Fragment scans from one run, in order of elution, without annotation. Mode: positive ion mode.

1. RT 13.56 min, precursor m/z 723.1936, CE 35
363.3364,154
440.7971,807
500.8781,274
504.1129,280
543.1688,999
705.5688,321

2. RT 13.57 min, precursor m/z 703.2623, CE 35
280.1519,214
397.3444,340
478.9344,575
513.3447,999
527.1782,168
598.3256,294
615.5848,586

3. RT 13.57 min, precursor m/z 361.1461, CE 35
127.0331,19
144.9371,21
162.9148,46
179.9635,26
180.9738,26
198.0403,28
199.0308,30
258.9597,31
276.2349,11
276.8596,29
288.3598,24
289.0155,152
289.9214,10
306.3447,27
307.0959,85
324.8113,999
325.9707,70
342.0926,133
342.8784,648
343.9159,45

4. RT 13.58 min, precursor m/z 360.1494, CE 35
127.0277,49
144.9773,40
162.9585,85
180.1289,62
198.0705,64
259.1928,24
276.7176,56
289.1107,235
297.3252,13
306.7851,181
322.9547,13
324.3049,334
324.9551,999
341.7977,125
342.8872,883

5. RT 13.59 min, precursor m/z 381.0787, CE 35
134.9244,64
171.1282,12
172.7856,11
189.2426,29
201.0207,760
210.2119,36
216.9028,29
219.0382,999
233.9267,44
247.0481,149
251.3178,29
260.1382,26
261.0472,118
265.2685,121
273.2178,17
284.9541,22
290.0471,11
291.1418,105
293.8532,22
300.1835,20
317.0836,18
319.9472,98
320.9615,366
334.9596,29
344.8011,24
349.0396,163
351.1713,15
363.1687,423

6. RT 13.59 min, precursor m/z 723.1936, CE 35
219.2615,267
441.1959,999
471.3099,240
561.1747,140
679.2932,318
705.7946,89

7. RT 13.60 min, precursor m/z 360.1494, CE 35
126.9903,63
144.8635,52
162.8760,63
180.1398,51
198.0158,80
258.8293,52
288.8851,180
305.7074,15
306.8433,119
323.6951,40
324.3225,175
324.9406,999
341.3063,63
342.3583,185
343.0317,610

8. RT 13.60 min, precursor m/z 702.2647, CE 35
473.2716,148
497.5370,135
612.0352,928
641.3156,404
656.5018,336
683.7859,999

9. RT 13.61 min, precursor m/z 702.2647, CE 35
317.1932,31
379.0126,146
479.3896,340
481.4368,59
511.2390,124
513.2176,999
544.9798,265
556.3013,115
627.3024,153
665.2336,159
667.3724,53
684.1589,56

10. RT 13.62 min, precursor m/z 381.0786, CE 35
135.1456,11
193.0021,49
201.0540,999
217.2012,13
219.0423,687
234.9482,22
261.0252,88
263.1751,14
272.7391,10
277.1158,24
285.0044,17
290.9169,120
300.1854,44
301.3112,17
303.1181,97
317.0518,16
320.9984,359
331.1418,79
335.2955,17
345.1516,125
349.0773,38
350.6666,17
352.9554,48
362.0778,24
363.0848,532

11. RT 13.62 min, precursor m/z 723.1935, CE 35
247.0664,955
360.3623,390
415.4518,180
440.2637,154
441.2923,464
484.0549,498
500.3538,999
535.9721,228
632.4813,354

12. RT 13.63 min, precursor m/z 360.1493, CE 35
127.0891,46
144.9691,55
163.0569,52
180.1052,72
198.1070,87
258.8856,47
276.1961,11
276.9086,48
288.8232,227
307.0620,96
322.7084,10
324.2354,178
325.0160,999
342.8824,711

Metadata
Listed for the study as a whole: Petroselinum crispum, blank sample
MS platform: LTQ-FT (Thermo Fisher Scientific)
Sample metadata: cultivar: Paramount; treatment: cultivation shelf grown, 15N labeled; organism: Petroselinum crispum; tissue: root
Data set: LC-MS analysis of parsley
